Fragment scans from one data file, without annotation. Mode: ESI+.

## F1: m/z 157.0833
51.9394 23
52.9481 57
56.9420 23
67.9336 35
72.9372 22
72.9868 42
74.9372 34
83.9292 100
83.9548 18
94.9434 28
96.9375 99
112.9481 35
129.0722 35
130.0645 35

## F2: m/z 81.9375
41.0255 43
54.0340 41
67.0434 100
79.0524 11
80.0507 13

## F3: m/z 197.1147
70.0144 17
70.0651 100
94.0659 20
122.9702 16
123.0768 15
136.9645 17
139.0694 28
140.0682 13
148.9640 13
152.1009 20
168.0128 28
170.0222 13
181.0611 20
197.1134 72

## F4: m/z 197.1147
44.0567 11
51.9384 22
72.9358 10
81.0690 11
83.0843 3
138.0593 6
139.0724 100
148.9643 11
155.0875 22
164.9636 62
168.0099 12
197.1123 68

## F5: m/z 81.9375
40.9875 100
54.0415 52
67.0431 18
67.0525 65

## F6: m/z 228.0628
55.9340 44
69.0697 41
86.0947 90
96.9368 39
99.9474 82
110.0719 80
112.8970 57
126.0896 69
154.8885 77
167.8591 100
168.8663 56
170.0930 75
192.1179 84
210.1121 68

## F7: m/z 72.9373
41.0389 12
44.9937 7
45.0347 2
55.0550 2
55.9349 89
56.0506 2
57.0563 2
58.0601 3
72.9374 100

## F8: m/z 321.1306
131.0710 3
145.0173 28
189.0430 61
197.0386 5
197.1225 3
215.0585 7
230.8869 5
231.0534 4
233.0692 99
236.9816 3
259.0850 5
277.0937 83
303.1425 6
321.1276 100

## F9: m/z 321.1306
60.0442 5
145.0156 17
152.0695 2
172.1019 3
187.0305 2
189.0424 58
201.0412 3
215.0578 15
233.0678 80
259.0839 5
277.0949 61
278.1006 3
303.1385 4
321.1281 100

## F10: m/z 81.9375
41.0394 89
53.0392 50
54.0355 38
55.0550 30
62.9613 16
67.0415 100
67.0771 2
80.0515 7

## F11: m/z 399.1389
146.9790 6
167.0887 6
180.8685 5
187.1118 3
188.1111 4
241.8766 5
257.1374 18
274.1480 3
300.0100 3
319.1714 85
353.9682 5
381.1289 11
382.0422 5
399.1368 100

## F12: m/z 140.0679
51.9392 8
54.9470 100
57.0342 7
67.9328 7
69.9877 11
70.9430 15
70.9781 7
80.9378 11
81.0528 15
83.9291 62
95.9725 14
96.0457 8
96.0785 36
97.9688 7

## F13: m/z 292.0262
43.0177 6
92.9418 7
143.0728 4
178.9774 100
186.0170 3
189.9718 8
193.9617 7
196.9905 6
207.0099 99
215.8288 4
223.0027 4
250.9974 17
259.9354 4
274.1074 5

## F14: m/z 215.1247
55.0553 29
69.0686 21
70.9402 21
83.0861 11
139.0177 18
140.9138 65
142.0637 13
145.1355 17
159.1450 9
181.0222 29
185.0929 11
186.9497 11
196.9031 9
215.1232 100

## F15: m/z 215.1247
65.9406 15
68.0512 19
72.0801 18
86.0970 8
88.0120 11
101.0283 9
127.8646 14
127.8848 11
144.9972 13
153.9003 18
156.0022 10
168.9662 18
186.8810 14
215.1230 100

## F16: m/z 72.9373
41.0380 3
44.9911 2
45.0344 11
55.0539 2
55.9347 81
56.0589 5
72.9372 100

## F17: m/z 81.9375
54.9453 11
66.0463 100
66.0756 5
67.0417 99
67.0687 9
79.0525 15

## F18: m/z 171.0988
58.9603 75
68.9369 33
72.9369 29
85.0300 70
93.9736 100
94.9633 47
96.0438 29
96.9352 52
97.9374 100
110.9854 38
120.9506 71
122.9696 89
138.9747 35
139.8839 31

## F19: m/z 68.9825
40.9889 29
41.0019 23
41.0398 37
42.0336 100
52.9400 7

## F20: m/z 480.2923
197.1025 12
207.0857 9
208.0692 22
225.0976 94
251.1487 8
265.1644 13
275.1485 14
293.1607 28
336.1647 46
338.1799 50
393.2577 7
395.2023 100
406.2423 11
480.2906 43

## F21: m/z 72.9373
41.0385 2
42.0327 1
45.0340 10
55.0551 3
55.9346 70
72.9371 100

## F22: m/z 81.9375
41.0382 100
43.0422 33
67.0401 16

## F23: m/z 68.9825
40.9872 100
41.0261 56
41.0382 73
42.0334 56
53.0366 53
55.0162 63
55.9358 32
64.9916 11

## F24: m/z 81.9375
52.0183 27
54.0340 100
55.0533 3
67.0421 43

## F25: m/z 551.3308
110.0703 15
129.1006 9
251.1525 9
263.1520 8
278.1248 15
296.1303 27
325.1970 15
364.2001 15
381.2242 10
438.2451 10
466.2388 79
467.2472 9
477.2815 35
551.3289 100

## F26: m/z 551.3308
251.1507 18
278.1230 12
296.1358 23
308.1718 13
346.1863 16
364.1945 27
393.2587 13
409.2170 47
444.2696 13
448.2270 15
466.2390 80
467.2408 13
477.2801 17
551.3300 100

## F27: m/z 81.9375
40.9867 14
41.0392 100
41.0638 4
54.9476 6
55.0172 32
65.0368 60
67.0403 11

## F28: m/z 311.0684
122.0837 3
180.0086 3
182.0240 3
195.0222 7
206.9832 4
208.9972 5
223.0156 21
237.0233 3
247.0971 4
263.0458 25
265.0627 9
267.0775 100
293.8492 4
311.0679 3

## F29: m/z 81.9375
42.0423 100
53.9391 60
80.0480 19

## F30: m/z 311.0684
58.0374 5
123.9841 5
168.1353 4
182.0220 6
195.0198 5
206.9841 10
209.0005 9
219.0580 4
223.0147 28
263.0468 27
265.0610 12
267.0784 100
268.0814 4
311.0671 13

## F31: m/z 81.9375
40.9880 37
41.0385 19
53.0392 12
54.0314 5
54.9480 18
66.0458 31
67.0418 100
67.0733 4
79.0532 17

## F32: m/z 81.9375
53.0362 48
53.9400 68
54.0335 17
55.0402 23
55.0532 58
67.0413 100
67.0856 4
78.0410 86
80.0593 29

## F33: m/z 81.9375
40.9872 50
54.0342 65
55.0410 100
55.0686 4
55.9342 53
77.0371 97
80.0483 94
81.9353 22

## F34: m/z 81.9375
55.0411 100
67.0399 48
80.0567 57
81.9385 24

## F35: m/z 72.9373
41.0385 2
44.9942 4
45.0343 10
55.9347 83
56.9355 3
72.9372 100

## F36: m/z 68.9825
40.4945 100
41.0378 19
42.0336 27
44.6254 47
52.9421 64
61.3276 5

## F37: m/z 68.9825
41.0400 100
41.0649 3
42.0345 34

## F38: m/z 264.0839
51.9408 6
58.0651 18
67.0522 9
131.0061 4
157.8714 4
158.0931 12
173.8652 6
178.8277 9
218.0132 5
220.0098 5
222.1774 9
232.8289 9
235.8866 17
264.0822 100

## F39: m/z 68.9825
40.9868 7
41.0027 21
41.0389 100
52.9402 2
53.0386 19
65.9642 30

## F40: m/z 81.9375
40.9879 34
54.9475 5
55.0554 11
67.0416 100
67.0670 5
79.0546 18

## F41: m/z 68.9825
41.0391 100
41.0657 4
42.0343 37
65.9654 18

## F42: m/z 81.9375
50.9923 31
55.0543 100
55.0843 4
78.0391 29

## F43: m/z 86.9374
40.9697 17
42.9670 10
44.0506 52
55.9350 40
56.9401 6
56.9635 6
57.9873 27
58.9409 4
69.0668 8
69.9338 100
70.9422 39
86.9355 8

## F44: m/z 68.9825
40.9870 23
41.0022 8
41.0390 100
42.0329 9
65.9654 16

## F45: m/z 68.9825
41.0381 100
41.0601 2

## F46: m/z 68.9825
41.0387 39
42.0345 100

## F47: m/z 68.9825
42.0347 100
42.0555 6
55.9347 28

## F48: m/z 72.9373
42.0339 2
44.9938 5
45.0343 11
45.0535 2
55.9346 92
60.9862 2
72.9371 100

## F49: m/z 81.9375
53.0384 100
54.0337 45
62.9631 73
78.0422 74

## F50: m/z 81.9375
41.0387 41
53.0379 33
65.0383 100
65.0687 3

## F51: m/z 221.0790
84.9591 14
91.0396 34
93.0702 46
100.9267 17
115.1159 18
121.0481 49
131.0309 100
132.9712 21
159.0674 15
162.9825 57
175.0553 28
176.9875 76
178.9111 58
201.9090 27

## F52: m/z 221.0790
69.0318 57
84.9604 99
84.9952 53
93.0166 91
100.9323 69
105.0673 48
114.8777 35
131.0325 92
144.9889 45
159.0640 78
160.0726 26
177.0740 100
179.0550 73
179.1015 62

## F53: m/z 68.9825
41.0378 100
42.0328 34

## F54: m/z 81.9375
41.0271 100
41.0393 100
41.0629 3
49.9476 23
49.9865 13
51.0220 31
54.0338 14
54.9474 8
65.9383 49

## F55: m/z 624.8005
44.0500 1
70.0653 1
212.0986 1
283.1366 2
305.1624 1
311.1316 1
615.7850 1
616.2855 1
624.7979 100

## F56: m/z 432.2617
43.0547 4
70.0644 3
71.0306 4
71.0486 8
73.0640 7
87.0993 6
114.0601 5
115.0555 81
116.0594 6
159.0822 100
160.0861 4
203.1089 36
302.6748 4
315.1743 4

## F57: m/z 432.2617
45.0334 5
71.0497 4
110.0728 4
114.0583 11
115.0557 100
117.0903 3
133.0850 6
142.0844 3
159.0818 82
160.0811 3
203.1094 47
204.1114 3
215.1342 3
247.1312 5

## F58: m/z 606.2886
225.0987 2
241.1269 3
309.1254 2
346.0700 2
415.2207 3
421.2072 3
431.0308 3
435.2288 4
530.3831 4
535.6580 3
562.2928 20
575.7917 5
582.8019 3
606.2867 100

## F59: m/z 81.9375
41.0264 13
54.0314 14
54.9463 16
55.0539 18
62.9622 44
67.0421 100

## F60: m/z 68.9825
40.0181 36
41.0387 100
42.0334 38
52.9404 50
65.9655 21
68.9838 4

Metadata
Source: Homo sapiens
MS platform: 6545 Q-TOF LC/MS
Study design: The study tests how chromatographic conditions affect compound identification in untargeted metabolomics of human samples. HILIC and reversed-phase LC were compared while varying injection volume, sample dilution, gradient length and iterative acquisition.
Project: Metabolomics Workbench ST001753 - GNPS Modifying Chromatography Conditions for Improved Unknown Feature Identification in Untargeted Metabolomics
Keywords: GNPS
